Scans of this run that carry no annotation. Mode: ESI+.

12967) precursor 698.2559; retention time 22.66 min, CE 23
Mass,Height
161.948,528
169.940,535
202.066,873
221.085,999
233.096,528
237.136,500
295.103,935
369.123,936
381.774,531
535.624,564
636.551,554

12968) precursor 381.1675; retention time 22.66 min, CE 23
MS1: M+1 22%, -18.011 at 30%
Mass,Height
62.977,48
67.092,45
77.010,46
247.079,46
339.156,57
381.167,999

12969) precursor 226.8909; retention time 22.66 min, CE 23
Mass,Height
67.982,673
226.890,999

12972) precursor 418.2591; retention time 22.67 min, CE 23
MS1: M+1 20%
Mass,Height
56.519,724
58.413,759
63.129,739
88.138,999
88.239,729
88.246,742
90.577,685
93.199,813
98.302,729
101.797,832
113.747,884
127.415,880
172.206,702

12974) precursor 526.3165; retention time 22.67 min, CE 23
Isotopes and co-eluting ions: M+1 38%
Mass,Height
134.865,201
203.085,999
229.181,222
257.936,194
275.992,229
338.246,217

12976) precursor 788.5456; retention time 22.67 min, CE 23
Mass,Height
88.978,101
90.936,86
119.936,103
184.073,999
214.849,87
235.108,105
255.240,86
352.679,101
357.686,99
491.178,97
582.474,102
603.535,303
606.390,103

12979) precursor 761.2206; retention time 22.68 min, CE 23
Mass,Height
103.894,24
184.073,999
185.077,56
281.052,26
299.062,71
300.062,49
301.060,49
359.029,33
430.088,29
431.089,38
432.093,24
504.108,29
505.106,28
506.104,29

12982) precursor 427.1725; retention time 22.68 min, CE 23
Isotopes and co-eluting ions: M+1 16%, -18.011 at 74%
Mass,Height
65.323,107
72.132,99
172.683,106
174.755,103
202.942,108
207.588,111
273.090,123
427.173,999

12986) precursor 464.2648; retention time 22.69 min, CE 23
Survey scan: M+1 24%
Mass,Height
103.915,524
124.051,481
131.083,469
202.089,999
435.901,507

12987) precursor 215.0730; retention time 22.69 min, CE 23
Mass,Height
56.017,214
62.930,214
81.033,225
87.919,219
144.932,194
165.050,214
176.998,205
189.013,214
196.966,206
215.074,999

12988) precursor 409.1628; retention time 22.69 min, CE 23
Mass,Height
59.991,163
292.151,151
299.963,220
346.373,162
409.162,999

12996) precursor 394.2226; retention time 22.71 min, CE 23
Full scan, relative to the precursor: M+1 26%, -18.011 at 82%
Mass,Height
57.026,802
82.953,756
109.984,999
160.025,975
182.141,758
227.019,809
319.090,724
350.180,794

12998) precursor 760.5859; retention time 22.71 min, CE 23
Mass,Height
184.073,999
239.095,116
281.052,143
299.061,246
300.063,137
301.058,180
355.071,97
357.069,117
417.036,127
429.087,100
430.087,166
431.086,194
505.104,199
760.583,260

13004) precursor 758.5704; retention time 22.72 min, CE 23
Mass,Height
149.045,125
184.073,200
239.095,197
281.051,404
299.062,999
300.063,156
341.019,147
355.070,421
359.029,456
415.036,407
429.089,671
430.087,187
503.107,447
504.105,161

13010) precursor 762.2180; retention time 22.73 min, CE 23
Mass,Height
164.921,85
184.073,999
185.077,212
202.066,180
244.083,67
353.193,72
439.660,73
553.022,79
577.518,238

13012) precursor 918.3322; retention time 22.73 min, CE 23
Mass,Height
200.983,498
202.089,999
325.113,714
452.663,580
522.796,629
575.771,509
607.320,521
676.953,468

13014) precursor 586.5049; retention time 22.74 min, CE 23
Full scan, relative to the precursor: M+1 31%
Mass,Height
71.894,844
175.135,872
240.053,875
306.316,999
456.259,943

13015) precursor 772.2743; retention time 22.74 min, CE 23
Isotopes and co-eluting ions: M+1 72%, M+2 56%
Mass,Height
88.978,999
136.990,998
184.074,905
192.078,777
496.939,743
690.291,769

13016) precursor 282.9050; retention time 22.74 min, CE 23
Mass,Height
54.063,999
58.013,861
96.127,973
180.980,864

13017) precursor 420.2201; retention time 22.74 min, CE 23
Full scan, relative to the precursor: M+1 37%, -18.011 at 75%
Mass,Height
71.948,933
76.966,922
79.072,827
103.018,938
166.150,936
239.813,949
283.289,999
320.384,911
391.149,979

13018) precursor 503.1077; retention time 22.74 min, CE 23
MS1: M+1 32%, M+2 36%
Mass,Height
58.019,247
149.044,420
167.055,271
281.051,342
299.062,999
366.965,239
382.079,252
415.037,814

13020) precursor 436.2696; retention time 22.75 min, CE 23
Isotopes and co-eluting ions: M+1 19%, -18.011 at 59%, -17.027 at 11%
Mass,Height
52.041,966
151.917,788
251.102,879
305.844,999

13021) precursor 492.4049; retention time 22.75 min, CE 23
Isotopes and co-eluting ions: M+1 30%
Mass,Height
54.546,805
57.176,900
74.636,827
78.017,822
79.863,859
83.486,865
87.674,761
90.107,781
90.406,775
92.855,795
105.799,800
252.165,970
262.400,999
318.622,852

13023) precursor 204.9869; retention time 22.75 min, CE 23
Mass,Height
47.021,154
86.947,158
88.978,246
115.000,172
157.155,174
204.987,999

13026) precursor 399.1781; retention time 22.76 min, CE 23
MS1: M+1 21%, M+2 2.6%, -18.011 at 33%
Mass,Height
87.917,16
396.314,15
399.178,999

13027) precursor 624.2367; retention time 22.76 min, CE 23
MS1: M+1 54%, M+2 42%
Mass,Height
83.898,805
85.087,758
92.879,731
118.926,683
172.068,758
180.003,805
295.104,876
306.084,999
323.652,772
352.218,775
357.353,774
501.129,789
585.839,900

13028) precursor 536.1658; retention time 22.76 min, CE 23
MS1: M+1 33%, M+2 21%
Mass,Height
75.970,229
104.976,250
281.054,280
299.062,999
415.035,308
439.870,237
503.107,400

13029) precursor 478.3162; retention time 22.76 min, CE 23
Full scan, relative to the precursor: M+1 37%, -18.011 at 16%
Mass,Height
50.984,843
63.886,999
96.004,851
116.116,894
278.255,874
327.962,854
345.051,842

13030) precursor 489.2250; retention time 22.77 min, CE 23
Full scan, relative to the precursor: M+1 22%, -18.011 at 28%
Mass,Height
67.000,57
142.168,67
231.878,53
489.225,999

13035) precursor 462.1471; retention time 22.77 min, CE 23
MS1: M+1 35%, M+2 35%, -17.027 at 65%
Mass,Height
66.059,531
202.089,999
226.863,483
251.018,514
408.336,531
420.852,496

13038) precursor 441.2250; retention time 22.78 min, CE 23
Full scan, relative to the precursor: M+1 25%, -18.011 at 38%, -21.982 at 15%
Mass,Height
100.972,33
280.262,31
346.418,43
441.224,999

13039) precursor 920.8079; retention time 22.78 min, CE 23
Mass,Height
107.967,633
201.921,681
202.089,999
207.935,585
325.115,748
329.315,569
347.095,797
394.760,615
843.736,625
857.646,639

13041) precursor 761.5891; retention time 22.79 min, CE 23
Mass,Height
184.074,999
202.089,239
281.052,244
282.051,314
299.062,479
300.063,288
301.059,308
356.073,222
416.040,221
417.035,311
431.088,340
432.087,242
505.105,204
602.815,205

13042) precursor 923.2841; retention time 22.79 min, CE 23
Mass,Height
202.089,57
218.968,45
310.146,46
346.883,43
400.856,43
654.866,53
688.757,52
910.788,60
923.284,999

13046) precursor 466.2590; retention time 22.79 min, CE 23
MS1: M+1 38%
Mass,Height
60.508,852
68.497,998
78.041,911
135.618,954
173.694,874
223.554,933
263.717,890
314.427,826
343.293,999

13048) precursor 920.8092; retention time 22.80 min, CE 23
Mass,Height
202.089,999
210.835,511
325.115,777
392.685,509
541.269,541

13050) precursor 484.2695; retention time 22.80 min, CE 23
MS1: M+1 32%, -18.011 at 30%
Mass,Height
67.048,508
161.933,680
190.813,539
193.799,543
258.236,485
336.342,641
391.810,601
398.701,495
436.111,601
484.274,999

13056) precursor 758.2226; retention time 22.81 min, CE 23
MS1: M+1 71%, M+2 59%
Mass,Height
149.045,87
167.056,97
184.074,169
221.085,190
225.043,114
239.095,194
281.051,285
299.062,999
341.018,88
355.070,361
359.029,322
415.036,466
429.089,603
503.108,484

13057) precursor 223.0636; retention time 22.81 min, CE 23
Mass,Height
52.022,172
90.906,161
181.954,174
223.063,999

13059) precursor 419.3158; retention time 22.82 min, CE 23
Mass,Height
88.978,999
141.117,717
178.094,674
251.286,695

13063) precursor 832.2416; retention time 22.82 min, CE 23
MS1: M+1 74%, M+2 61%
Mass,Height
163.192,74
202.089,129
221.085,174
239.095,145
281.052,135
286.034,74
299.062,194
355.070,999
363.249,75
395.726,76
415.038,93
427.291,71
429.087,91
550.944,76

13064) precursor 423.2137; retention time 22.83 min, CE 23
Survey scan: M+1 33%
Mass,Height
113.024,69
124.093,78
125.011,71
135.157,67
167.120,70
167.131,64
219.946,61
246.113,64
340.725,70
354.240,71
423.213,999

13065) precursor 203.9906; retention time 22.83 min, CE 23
Mass,Height
61.026,250
84.925,280
88.978,291
105.120,213
144.114,260
203.991,999

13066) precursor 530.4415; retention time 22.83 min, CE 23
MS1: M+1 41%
Mass,Height
112.931,529
202.066,842
202.089,999
262.072,478
416.225,560
437.865,500
473.378,561

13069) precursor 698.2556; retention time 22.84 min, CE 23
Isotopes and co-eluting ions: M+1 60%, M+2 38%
Mass,Height
100.860,391
103.963,349
138.914,352
143.973,378
161.862,377
239.095,380
283.914,375
295.103,999
364.670,412
369.123,553
503.532,419
521.975,358
583.667,364
647.180,418

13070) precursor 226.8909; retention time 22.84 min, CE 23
Mass,Height
55.956,478
77.004,486
93.052,474
95.101,418
102.864,476
110.881,601
202.089,999
226.891,887

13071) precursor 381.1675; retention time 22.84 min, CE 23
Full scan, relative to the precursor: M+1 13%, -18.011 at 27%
Mass,Height
52.914,46
90.062,48
141.150,47
205.939,59
262.289,52
381.167,999

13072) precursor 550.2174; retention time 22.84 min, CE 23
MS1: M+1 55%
Mass,Height
112.965,913
135.004,999
219.747,868
244.147,870
331.860,862
403.769,974

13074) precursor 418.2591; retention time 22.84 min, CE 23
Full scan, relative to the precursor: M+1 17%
Mass,Height
58.923,983
60.966,999
84.022,860
89.019,861
96.957,860
145.090,980
294.054,756

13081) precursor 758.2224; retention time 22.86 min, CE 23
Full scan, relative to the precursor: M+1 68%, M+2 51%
Mass,Height
149.045,199
164.920,203
184.073,999
202.089,289
275.235,158
281.051,189
299.062,272
300.062,201
301.059,251
357.065,253
416.037,149
430.087,188
506.105,193
588.188,162

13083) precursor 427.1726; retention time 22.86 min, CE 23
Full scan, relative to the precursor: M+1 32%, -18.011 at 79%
Mass,Height
70.947,101
82.032,101
111.976,114
179.032,101
202.066,159
254.182,107
427.172,999

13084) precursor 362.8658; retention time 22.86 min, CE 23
Mass,Height
63.942,460
118.935,524
123.056,462
202.089,999
294.878,690
318.792,921
360.371,552

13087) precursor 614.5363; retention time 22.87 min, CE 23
Mass,Height
66.008,805
83.045,850
101.078,815
111.889,819
357.066,838
428.505,999
532.082,950

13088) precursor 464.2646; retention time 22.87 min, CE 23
Mass,Height
51.221,499
78.456,505
114.404,513
148.602,461
169.364,469
202.089,999
264.081,601
323.548,507
431.117,590

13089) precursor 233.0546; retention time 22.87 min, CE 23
Mass,Height
50.043,128
165.132,148
207.236,157
233.055,999

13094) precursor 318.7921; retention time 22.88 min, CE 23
Mass,Height
62.941,957
115.857,959
172.199,914
188.054,999

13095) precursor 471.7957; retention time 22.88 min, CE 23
Mass,Height
50.941,979
72.010,947
85.925,978
127.994,999
137.816,975
227.128,797

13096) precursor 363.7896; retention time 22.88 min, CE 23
Mass,Height
57.930,670
261.779,999
275.695,882

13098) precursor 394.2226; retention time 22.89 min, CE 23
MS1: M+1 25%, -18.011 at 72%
Mass,Height
68.992,947
105.141,913
371.935,999

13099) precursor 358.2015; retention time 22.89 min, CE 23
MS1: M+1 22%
Mass,Height
53.009,988
264.756,869
275.169,843
282.266,999
339.148,955

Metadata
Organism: Homo sapiens
Instrument: Thermo Orbitrap Exploris 240
Preparation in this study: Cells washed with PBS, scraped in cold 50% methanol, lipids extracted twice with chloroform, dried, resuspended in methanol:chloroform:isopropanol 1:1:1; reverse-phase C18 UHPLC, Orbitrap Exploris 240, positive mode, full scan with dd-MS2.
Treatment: mock infection
Strain: HFF-hTERT fibroblasts
Material: cultured fibroblast cells
Time: 24 hours post infection
This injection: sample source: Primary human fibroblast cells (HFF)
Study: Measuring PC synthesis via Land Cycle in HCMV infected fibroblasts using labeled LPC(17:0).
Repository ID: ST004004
